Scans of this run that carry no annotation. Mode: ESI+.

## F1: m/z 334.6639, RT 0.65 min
70.0662:4 83.0613:3 84.0816:10 102.0559:4 104.0540:8 110.0719:100 111.0749:7 127.0880:6 129.1016:17 130.0869:15 136.0762:11 146.0641:4 147.1131:12 155.0790:5 186.1254:3 187.1029:3 204.1348:14 212.1042:6 217.1089:3 235.1155:7 237.1283:4 247.1171:3 252.0860:3 261.1572:22 262.1596:3 265.1168:3 274.1315:6 292.1354:3

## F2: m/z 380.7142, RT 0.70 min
101.0715:2 102.0546:2 127.0861:2 129.0657:2 129.1027:2 130.0869:3 136.0618:15 145.0973:4 147.1129:3 148.0614:2 155.0822:2 162.0778:23 173.0919:5 188.0569:15 192.0519:16 196.1447:1 197.1297:1 201.0875:2 206.0675:11 234.0623:15 235.0659:1 240.0970:2 252.0732:100 253.0753:5 258.1095:2 260.1956:2 329.1460:2 371.2289:1

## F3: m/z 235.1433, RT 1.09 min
72.0811:6 83.0595:5 86.0984:4 93.0482:4 95.0601:5 110.0714:100 111.0760:5 122.0728:5 138.0679:3 164.1199:11 166.0620:13 178.1347:11 209.1421:6 220.1065:9 223.1562:9

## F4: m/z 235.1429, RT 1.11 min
72.0830:3 86.0967:3 93.0456:3 94.0538:3 95.0606:8 110.0714:100 111.0734:3 120.0600:3 122.0712:3 149.1077:3 164.1185:7 166.0608:11 176.1178:3 178.1351:25 179.1395:3 209.1425:4 220.1102:6 223.1584:9

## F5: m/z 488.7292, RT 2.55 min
70.0665:4 103.0542:2 112.0887:2 120.0811:100 121.0842:8 129.0661:7 140.0836:2 158.0925:4 173.0572:6 175.1203:11 177.1017:15 191.1195:4 205.0986:4 212.1401:2 219.1124:2 230.1527:2 244.0921:4 255.1455:30 256.1495:5 257.0999:18 272.1721:11 276.1345:8 288.0837:9 326.1838:3 343.2108:20 344.2105:4 359.1182:3 458.2366:11

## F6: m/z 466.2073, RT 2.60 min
84.0454:2 84.0816:3 91.0549:5 102.0553:8 119.0499:8 120.0812:20 129.1025:7 130.0871:9 136.0760:100 137.0796:10 147.0449:4 147.1134:11 171.0780:3 189.0880:6 199.0721:5 217.0827:4 231.1147:7 240.1369:3 249.1240:17 250.1268:4 258.1450:8 259.1086:3 265.1190:11 276.1562:4 277.1194:7 293.1119:3 346.1404:2 363.1885:11

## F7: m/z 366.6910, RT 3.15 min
84.0458:2 84.0820:6 91.0552:2 101.0716:2 103.0543:10 119.0496:2 120.0810:100 121.0848:8 129.1029:6 130.0872:11 131.0490:2 136.0766:36 137.0782:3 147.1137:10 165.1035:5 186.0924:10 203.1180:3 214.0888:2 230.1287:6 231.1131:9 232.1156:2 242.0832:1 248.1404:5 258.1281:1 259.1121:1 276.1316:1 283.1468:2 310.1772:5

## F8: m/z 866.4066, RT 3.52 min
120.0812:13 136.0761:5 159.0914:11 230.1156:6 231.0996:6 235.1078:6 242.1509:6 257.1234:6 261.1250:10 263.1032:29 273.0788:9 333.1922:27 341.1494:5 358.1754:8 376.1896:35 377.1853:5 378.1703:8 433.1728:8 434.1732:5 434.2402:6 489.2726:14 491.2627:13 492.2679:8 516.2076:8 534.2221:10 658.3368:8 864.4465:7 866.4081:100

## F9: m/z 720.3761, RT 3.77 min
86.0975:16 136.0763:74 137.0806:9 147.1136:12 213.0891:12 215.1402:15 244.0947:11 249.1612:100 250.1654:17 277.1563:43 278.1578:8 300.1593:8 310.1786:15 341.1506:23 342.1499:6 378.2055:19 423.2670:6 454.2312:7 531.7790:31 532.2803:11 532.7794:6 534.2167:10 538.2870:8 582.3023:22 582.8071:18 583.3003:8 609.3260:10 640.2961:15

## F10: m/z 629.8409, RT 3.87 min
86.0990:3 104.0510:4 110.0710:3 120.0800:12 129.1038:3 136.0758:4 141.1039:3 159.0928:3 173.1302:5 186.1293:5 201.1200:3 213.0896:6 217.0886:3 229.1614:4 235.1109:5 284.1182:3 286.1130:3 462.2653:7 464.2662:3 464.7611:4 496.2248:8 496.7431:3 500.2149:5 518.2263:5 536.2377:100 537.2386:16 542.2476:3 554.2455:10

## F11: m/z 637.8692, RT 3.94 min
86.0972:23 136.0770:19 159.0920:9 171.1490:14 175.1200:12 185.1649:6 199.1456:14 199.1816:74 200.1849:10 213.1617:9 227.1768:100 228.1795:17 230.1142:6 256.1462:9 263.1389:6 284.1410:12 286.1516:5 312.2295:5 326.2460:36 327.2475:7 344.1859:13 344.6872:6 362.2112:5 387.2014:6 404.2290:8 425.3174:7 425.7166:7 590.3057:8

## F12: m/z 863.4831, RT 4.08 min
70.0653:3 86.0970:4 169.1348:7 187.1085:100 188.1107:12 197.1290:8 211.1441:4 310.2112:4 326.1717:6 383.2315:25 384.2368:5 445.2308:4 496.3153:6 501.2393:4 509.7550:12 510.2555:6 550.3008:3 559.2863:19 559.7900:12 615.8307:13 616.3317:9 616.8256:3 621.3398:4 622.3388:3 672.3687:6 672.8741:6 792.4014:16 793.4084:6

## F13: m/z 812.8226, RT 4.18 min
86.0972:5 101.0720:5 104.0530:4 120.0817:14 128.1078:4 173.1297:100 174.1321:9 189.0868:5 200.1047:7 201.1244:48 203.1230:5 217.0835:4 221.0605:4 241.0320:18 247.0772:4 276.1348:4 342.0820:18 347.1745:11 362.1045:16 378.1300:7 439.0970:5 449.1688:7 457.1069:16 481.1769:5 570.1896:6 708.2709:5 717.2586:6 724.2947:4

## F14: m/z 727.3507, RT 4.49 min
120.0812:47 136.0759:100 137.0788:17 187.1089:37 188.1111:10 215.1038:36 221.1303:5 233.1657:8 247.1058:8 249.1231:6 249.1597:7 261.1621:8 265.1199:22 269.1149:38 270.1153:5 288.1345:11 289.1363:6 293.1176:17 306.1469:11 317.1502:9 318.1793:6 362.1374:6 362.1733:39 363.1703:8 419.2317:7 475.2572:9 633.3265:7 711.3405:7

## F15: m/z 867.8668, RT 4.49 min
104.0541:6 120.0813:6 155.1191:4 173.1297:100 174.1319:11 187.1079:6 201.1245:60 202.1331:4 332.1648:5 334.1761:4 347.1736:6 351.1153:4 362.1053:14 363.1071:6 378.1314:6 447.1994:4 449.1668:8 452.1666:7 567.1921:22 568.1938:5 577.2286:5 680.2701:11 681.2892:6 767.7958:6 768.3070:7 827.3408:7 829.3530:5 867.8664:13

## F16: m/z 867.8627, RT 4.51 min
104.0540:5 120.0798:5 128.1081:6 129.1055:6 173.1301:100 174.1313:8 201.1241:42 202.1265:8 203.1241:6 229.1552:7 247.0780:4 279.1004:4 332.1743:6 347.1718:6 362.1049:16 452.1615:6 562.2137:6 567.1850:7 568.1982:8 680.2783:13 681.2741:4 767.8157:8 768.3076:8 768.8069:5 827.3486:14 828.3408:8 829.3584:6 867.8660:13

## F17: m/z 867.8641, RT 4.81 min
104.0534:10 128.1068:6 155.1181:4 173.1298:100 174.1327:13 201.1253:55 202.1281:5 247.0752:6 332.1682:4 347.1744:4 351.1168:7 362.1039:16 378.1336:4 447.1906:4 449.1715:4 452.1664:8 481.1761:6 562.2221:5 567.1926:14 568.1922:4 580.2115:5 680.2770:13 681.2801:5 767.8112:7 768.3118:6 827.3446:8 828.3506:5 867.8628:12

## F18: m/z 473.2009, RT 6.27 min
263.2396:5 299.2611:12 306.2823:6 337.2065:4 337.2771:21 351.1316:7 369.1423:19 387.1541:24 388.1550:8 405.1664:100 406.1671:18 423.1762:72 424.1811:8 425.1721:7 428.1820:7 446.1947:5 473.1968:7

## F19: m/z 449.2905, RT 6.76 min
337.1994:7 337.2773:9 355.2181:5 401.1644:12 419.1785:15 437.1990:5 449.2909:100

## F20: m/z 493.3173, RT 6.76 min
155.0105:6 335.1913:5 337.2007:12 339.2883:7 353.2006:5 355.2184:9 493.3168:100

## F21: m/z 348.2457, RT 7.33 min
75.0114:6 93.0224:8 93.0707:5 112.0294:51 121.0351:15 131.0028:30 135.1182:6 149.0140:43 167.0272:13 223.0519:33 230.1350:10 237.2309:4 293.1819:22 311.1919:100 312.1950:22 329.2034:59 330.1980:10

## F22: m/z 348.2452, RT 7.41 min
93.0708:3 95.0866:3 97.1028:2 107.0871:2 109.1042:2 112.0294:10 121.0349:4 121.1026:5 123.1186:2 131.0028:20 135.1189:5 137.1326:3 149.0132:25 149.1348:2 167.0243:13 193.1174:4 219.2165:2 223.0501:12 230.1360:5 237.2229:5 293.1812:19 294.1847:3 311.1921:100 311.2592:4 312.1954:17 313.1961:2 329.2027:73 330.2063:11

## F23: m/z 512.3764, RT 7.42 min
95.0860:3 112.0289:12 121.0348:4 121.1019:5 131.0026:7 135.1178:3 149.0140:11 149.1335:4 167.0240:6 193.1191:13 202.1214:2 223.0509:19 230.1377:45 237.2232:4 239.1412:4 293.1814:11 311.1924:64 311.2603:9 312.1967:10 329.2029:46 330.2064:10 348.2450:100 348.7464:52 349.2495:12 349.7479:2 367.2186:9 385.2311:8 386.2309:2

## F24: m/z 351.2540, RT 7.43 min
93.0220:6 99.0210:5 112.0296:6 112.9947:6 121.0351:5 122.1014:7 131.0021:27 149.0133:36 167.0229:19 185.0339:7 223.0545:23 293.1832:25 294.1852:9 311.1909:100 312.1956:57 315.1872:7 329.2019:83 330.2043:51 331.2152:11 333.1950:12 351.2569:56

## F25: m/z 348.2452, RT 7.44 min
112.0293:17 112.9925:4 121.1014:6 131.0011:16 135.1172:7 149.0130:21 167.0229:5 223.0516:9 230.1359:4 293.1805:18 294.1875:3 311.1917:100 312.1944:17 329.2024:69 330.2072:16 331.2057:3

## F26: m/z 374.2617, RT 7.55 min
81.0696:4 93.0726:3 95.0865:8 107.0880:3 109.1035:5 112.0292:15 119.0873:3 121.0345:4 131.0026:37 133.1016:4 137.1324:3 149.0139:39 149.1357:5 151.1515:3 167.0238:22 197.1197:8 206.1253:7 223.0515:8 243.1473:4 245.2261:4 263.2412:9 319.1970:20 320.2029:4 337.2085:100 338.2115:14 339.2133:3 355.2188:15 356.2134:3

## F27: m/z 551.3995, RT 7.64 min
81.0710:3 95.0862:5 109.1013:4 112.0299:3 123.1176:3 131.0027:14 149.0131:18 167.0243:10 197.1217:29 206.1263:27 223.0504:2 243.1449:16 245.2277:2 263.2386:10 319.1974:15 320.2006:4 337.2076:71 337.2775:7 338.2113:15 339.2149:3 355.2182:10 356.2236:2 374.2607:100 374.7626:56 375.2648:14 375.7649:2 376.2595:3 393.2338:7

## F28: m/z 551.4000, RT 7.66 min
81.0716:2 95.0872:4 109.1016:5 112.0281:3 123.1172:3 131.0022:17 133.1026:2 149.0130:21 167.0232:10 175.1495:3 197.1209:38 206.1265:32 223.0512:4 243.1443:17 263.2392:11 264.2437:3 319.1971:16 320.2013:3 337.2079:81 337.2767:7 338.2089:13 339.2139:2 355.2191:13 356.2207:3 374.2607:100 374.7626:48 375.2632:9 393.2354:7

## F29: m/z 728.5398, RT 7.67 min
149.0135:1 197.1218:6 206.1265:5 243.1458:4 263.2397:1 319.1977:2 337.2086:6 337.2774:2 338.2105:1 355.2206:1 374.2608:51 374.7627:26 375.2639:8 375.7652:2 376.2603:1 377.2693:100 378.2735:14 379.2759:1 393.2361:2

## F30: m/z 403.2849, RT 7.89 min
119.0875:4 120.0812:14 121.0857:4 166.0878:5 283.2603:3 298.2845:4 311.1927:12 329.1991:7 403.2846:100

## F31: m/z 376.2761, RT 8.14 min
121.1023:6 131.0035:15 149.0116:15 167.0225:7 223.0532:5 244.1464:10 321.2106:24 339.2243:100 340.2278:13 357.2357:37 358.2405:6

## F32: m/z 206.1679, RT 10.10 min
135.0807:5 147.0789:7 161.0960:7 163.1126:11 175.1132:11 191.1447:100 192.1461:10

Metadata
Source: Mus musculus
Acquired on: impact
Preparation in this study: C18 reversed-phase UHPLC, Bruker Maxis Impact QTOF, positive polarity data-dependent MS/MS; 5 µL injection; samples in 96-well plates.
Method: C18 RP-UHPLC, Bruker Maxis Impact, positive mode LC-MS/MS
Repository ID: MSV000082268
